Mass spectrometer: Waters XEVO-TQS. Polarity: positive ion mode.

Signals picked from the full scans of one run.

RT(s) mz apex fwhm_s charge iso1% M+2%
563 762.283 2.6e7 13 - - -
563 801.263 2.3e7 14 - - -
563 801.455 2.0e7 10 - - -
563 801.391 1.9e7 11 - - -
563 801.519 1.9e7 7 - - -
563 801.775 1.8e7 10 - - -
563 801.647 1.7e7 8 - - -
563 757.227 1.7e7 5 - - -
563 798.319 1.6e7 13 - - -
563 801.839 1.5e7 8 - - -
563 801.711 1.5e7 10 - - -
563 267.730 1.5e7 33 - - -
563 762.667 1.5e7 5 - - -
563 762.603 1.4e7 5 - - -
563 802.095 1.3e7 7 - - -
564 757.483 1.3e8 15 - - -
564 758.315 1.3e8 16 - - -
564 758.699 1.3e8 16 - - -
564 758.891 1.3e8 16 - - -
564 758.507 1.3e8 17 - - -
564 758.635 1.3e8 16 - - -
564 759.147 1.3e8 16 - - -
564 759.339 1.3e8 14 - - -
564 760.043 1.3e8 14 - - -
564 759.275 1.3e8 14 - - -
564 759.403 1.3e8 14 - - -
564 760.171 1.2e8 13 - - -
564 760.363 9.5e7 13 - - -
564 760.427 9.3e7 14 - - -
564 757.355 7.8e7 14 - - -
564 760.939 7.5e7 14 - - -
564 760.811 7.5e7 13 - - -
564 760.875 7.4e7 13 - - -
564 760.555 7.2e7 14 - - -
564 761.195 5.9e7 14 - - -
564 798.767 4.8e7 14 - - -
564 761.451 4.4e7 14 - - -
564 761.963 3.7e7 14 - - -
564 761.707 3.7e7 14 - - -
564 799.599 3.7e7 14 - - -
564 761.643 3.5e7 14 - - -
564 761.579 3.4e7 14 - - -
564 762.091 3.3e7 14 - - -
564 800.111 3.2e7 15 - - -
564 801.135 3.0e7 15 - - -
564 762.347 2.6e7 12 - - -
564 798.383 2.4e7 17 - - -
564 762.411 2.2e7 11 - - -
564 762.475 1.9e7 10 - - -
564 516.618 1.7e7 20 - - -
564 762.539 1.6e7 7 - - -
564 763.051 1.5e7 4 - - -
564 762.731 1.4e7 6 - - -
564 802.031 1.4e7 7 - - -
565 761.387 4.4e7 16 - - -
565 799.919 3.5e7 16 - - -
565 800.239 3.1e7 15 - - -
565 516.042 2.5e7 31 - - -
565 801.327 2.4e7 12 - - -
565 516.298 2.2e7 30 - - -
565 516.682 1.6e7 13 - - -
569 831.730 1.1e8 14 - - -
569 831.986 1.1e8 15 - - -
569 832.050 1.0e8 15 - - -
569 832.178 1.0e8 14 - - -
569 832.818 9.1e7 15 - - -
569 831.538 8.5e7 15 - - -
569 833.586 7.4e7 14 - - -
569 831.410 5.7e7 15 - - -
569 834.994 4.1e7 14 - - -
569 831.346 3.9e7 14 - - -
569 835.378 2.9e7 13 - - -
569 835.442 2.7e7 15 - - -
569 835.570 2.3e7 14 - - -
569 516.554 1.8e7 24 - - -
570 831.858 1.2e8 14 - - -
570 831.922 1.2e8 14 - - -
570 831.794 1.1e8 14 - - -
570 831.666 1.1e8 14 - - -
570 832.114 1.1e8 14 - - -
570 832.690 1.0e8 14 - - -
570 832.882 9.7e7 14 - - -
570 831.602 9.4e7 14 - - -
570 832.946 9.4e7 14 - - -
570 832.434 9.4e7 15 - - -
570 832.754 9.4e7 14 - - -
570 832.562 9.4e7 14 - - -
570 833.010 9.1e7 15 - - -
570 832.306 9.0e7 14 - - -
570 832.498 8.8e7 15 - - -
570 832.626 8.7e7 15 - - -
570 833.074 8.5e7 14 - - -
570 833.138 8.4e7 14 - - -
570 833.906 8.2e7 14 - - -
570 833.842 8.2e7 14 - - -
570 833.458 8.0e7 14 - - -
570 833.202 8.0e7 14 - - -
570 831.474 7.9e7 14 - - -
570 833.650 7.8e7 14 - - -
570 833.266 7.8e7 14 - - -
570 833.778 7.8e7 14 - - -
570 833.714 7.7e7 15 - - -
570 833.522 7.7e7 15 - - -
570 833.394 7.6e7 14 - - -
570 834.034 7.6e7 14 - - -
570 833.330 7.4e7 15 - - -
570 834.162 7.3e7 14 - - -
570 834.226 6.6e7 14 - - -
570 834.354 5.8e7 14 - - -
570 834.290 5.6e7 14 - - -
570 834.418 5.2e7 14 - - -
570 834.546 4.8e7 15 - - -
570 835.058 4.6e7 14 - - -
570 834.610 4.3e7 15 - - -
570 835.122 4.0e7 14 - - -
570 835.186 3.7e7 15 - - -
570 835.250 3.4e7 15 - - -
570 835.314 3.1e7 15 - - -
570 835.506 2.5e7 15 - - -
570 835.762 2.3e7 13 - - -
570 835.698 2.3e7 14 - - -
570 836.082 2.3e7 12 - - -
570 835.954 2.2e7 15 - - -
570 836.018 2.1e7 13 - - -
570 836.274 1.7e7 10 - - -
570 542.414 1.6e7 21 - - -
570 542.158 1.4e7 25 - - -
570 836.338 1.4e7 8 - - -
572 832.242 9.7e7 14 - - -
572 832.370 8.8e7 14 - - -
572 833.970 7.7e7 14 - - -
572 834.098 7.2e7 15 - - -
572 834.482 4.9e7 15 - - -
572 834.738 4.6e7 16 - - -
572 834.802 4.5e7 15 - - -
572 834.866 4.4e7 14 - - -
572 834.674 4.3e7 15 - - -
572 834.930 4.1e7 15 - - -
572 835.634 2.5e7 12 - - -
572 831.282 2.4e7 14 - - -
572 835.826 2.2e7 14 - - -
572 835.890 2.2e7 11 - - -
572 836.146 2.0e7 11 - - -
572 542.094 1.4e7 20 - - -
572 178.998 1.3e7 17 - - -
574 542.286 1.5e7 23 - - -
574 542.606 1.3e7 8 - - -
575 542.478 1.7e7 19 - - -
575 542.222 1.6e7 20 - - -
575 542.350 1.5e7 25 - - -
575 542.542 1.4e7 11 - - -
576 751.210 1.3e7 41 - - -
577 751.018 1.5e7 222 - - -
577 542.030 1.3e7 8 - - -
578 570.067 2.7e7 31 - - -
578 750.698 1.4e7 75 - - -
580 570.259 3.1e7 34 - - -
580 750.634 1.4e7 66 - - -
581 570.195 2.9e7 26 - - -
581 570.899 1.6e7 20 - - -
581 571.475 1.5e7 18 - - -
581 571.091 1.5e7 20 - - -
581 569.875 1.5e7 19 - - -
581 571.667 1.5e7 11 - - -
581 571.539 1.5e7 18 - - -
581 571.219 1.5e7 21 - - -
581 571.603 1.4e7 17 - - -
582 570.579 3.4e7 25 - - -
582 570.387 3.3e7 32 - - -
582 570.323 3.1e7 30 - - -
582 570.451 3.0e7 29 - - -
582 570.515 3.0e7 34 - - -
582 570.643 2.8e7 29 - - -
582 570.003 2.3e7 47 - - -
582 570.835 1.8e7 28 - - -
582 571.411 1.7e7 17 - - -
582 571.283 1.7e7 20 - - -
582 571.027 1.4e7 14 - - -
583 570.707 2.4e7 31 - - -
583 570.963 1.7e7 21 - - -
583 571.347 1.5e7 19 - - -
584 570.131 3.0e7 31 - - -
585 570.771 2.1e7 36 - - -
585 569.939 2.0e7 32 - - -
585 571.155 1.4e7 20 - - -
585 799.663 1.3e7 10 - - -
585 571.731 1.3e7 8 - - -
593 750.570 1.3e7 31 - - -
593 612.825 1.3e7 19 - - -
605 402.355 1.3e7 16 - - -
612 613.017 1.5e7 83 - - -
613 609.369 1.7e7 205 - - -
613 325.921 1.4e7 15 - - -
614 834.482 1.3e7 10 - - -
615 613.081 1.3e7 65 - - -
615 612.761 1.3e7 142 - - -
618 612.889 1.5e7 123 - - -
621 613.145 1.3e7 16 - - -
621 402.483 1.3e7 13 - - -
625 612.633 1.5e7 156 - - -
632 612.441 1.7e7 173 - - -
632 535.437 1.4e7 26 - - -
633 750.762 1.3e7 123 - - -
634 687.331 1.3e7 73 - - -
637 91.223 1.6e7 10 - - -
637 91.095 1.4e7 42 - - -
637 402.548 1.3e7 15 - - -
638 402.099 1.5e7 60 - - -
639 610.393 4.4e7 221 - - -
640 612.697 1.4e7 110 - - -
640 612.953 1.4e7 58 - - -
641 536.461 1.7e7 161 - - -
643 751.210 1.3e7 18 - - -
645 612.377 2.1e7 222 - - -
645 612.569 1.5e7 166 - - -
645 460.352 1.4e7 11 - - -
647 612.825 1.4e7 120 - - -
647 402.035 1.4e7 67 - - -
649 305.756 1.3e7 7 - - -
650 537.998 1.4e7 38 - - -
650 459.967 1.4e7 25 - - -
650 401.971 1.3e7 60 - - -
651 536.653 1.6e7 146 - - -
651 268.498 1.3e7 37 - - -
652 535.501 2.0e7 231 - - -
652 750.954 1.3e7 19 - - -
653 536.781 1.6e7 174 - - -
654 613.145 1.3e7 75 - - -
655 536.397 1.9e7 186 - - -
655 536.525 1.8e7 158 - - -
655 537.934 1.3e7 8 - - -
656 536.845 1.6e7 175 - - -
656 537.805 1.3e7 16 - - -
656 537.293 1.3e7 90 - - -
657 798.895 1.3e7 33 - - -
658 537.869 1.4e7 34 - - -
658 798.703 1.3e7 83 - - -
658 537.549 1.3e7 10 - - -
660 90.967 1.3e7 60 - - -
661 91.159 1.4e7 84 - - -
661 612.953 1.4e7 63 - - -
663 536.333 2.1e7 226 - - -
663 537.101 1.7e7 158 - - -
663 537.229 1.5e7 140 - - -
663 535.437 1.3e7 52 - - -
665 612.505 1.8e7 150 - - -
665 536.909 1.7e7 177 - - -
665 537.165 1.6e7 142 - - -
665 537.934 1.4e7 42 - - -
666 537.037 1.7e7 168 - - -
666 460.031 1.3e7 15 - - -
668 536.717 1.7e7 152 - - -
669 460.095 1.2e7 19 - - -
669 326.626 1.2e7 36 - - -
673 798.959 1.3e7 38 - - -
675 331.555 1.6e7 14 - - -
675 570.067 1.3e7 16 - - -
679 750.634 1.3e7 53 - - -
681 536.973 1.7e7 155 - - -
682 536.589 1.6e7 145 - - -
688 460.415 1.3e7 35 - - -
689 537.805 1.3e7 20 - - -
692 460.031 1.3e7 83 - - -
694 516.618 1.3e7 17 - - -
695 799.023 1.3e7 75 - - -
696 90.903 1.3e7 25 - - -
697 751.146 1.3e7 93 - - -
700 751.210 1.3e7 51 - - -
701 538.061 1.3e7 30 - - -
713 91.095 1.4e7 56 - - -
721 750.698 1.3e7 96 - - -
722 751.274 1.5e7 19 - - -
731 91.159 1.3e7 157 - - -
732 331.555 1.8e7 41 - - -
749 460.543 1.3e7 22 - - -
751 460.287 1.3e7 96 - - -
752 91.095 1.4e7 47 - - -
764 305.756 1.3e7 101 - - -
767 536.461 1.3e7 11 - - -
767 757.355 1.3e7 63 - - -
767 761.003 1.3e7 26 - - -
773 516.618 1.5e7 152 - - -
773 760.811 1.3e7 97 - - -
774 267.858 1.4e7 125 - - -
774 460.415 1.3e7 66 - - -
776 402.548 1.3e7 29 - - -
779 760.683 1.3e7 66 - - -
784 91.223 1.4e7 12 - - -
784 91.031 1.3e7 108 - - -
792 460.480 1.3e7 63 - - -
793 570.515 1.3e7 94 - - -
806 570.643 1.3e7 8 - - -
819 487.877 1.3e7 66 - - -
840 687.203 1.3e7 30 - - -
840 761.067 1.3e7 30 - - -
847 90.967 1.4e7 36 - - -
858 460.287 1.3e7 85 - - -
859 834.354 1.3e7 56 - - -
859 761.003 1.2e7 34 - - -
882 91.095 1.3e7 22 - - -
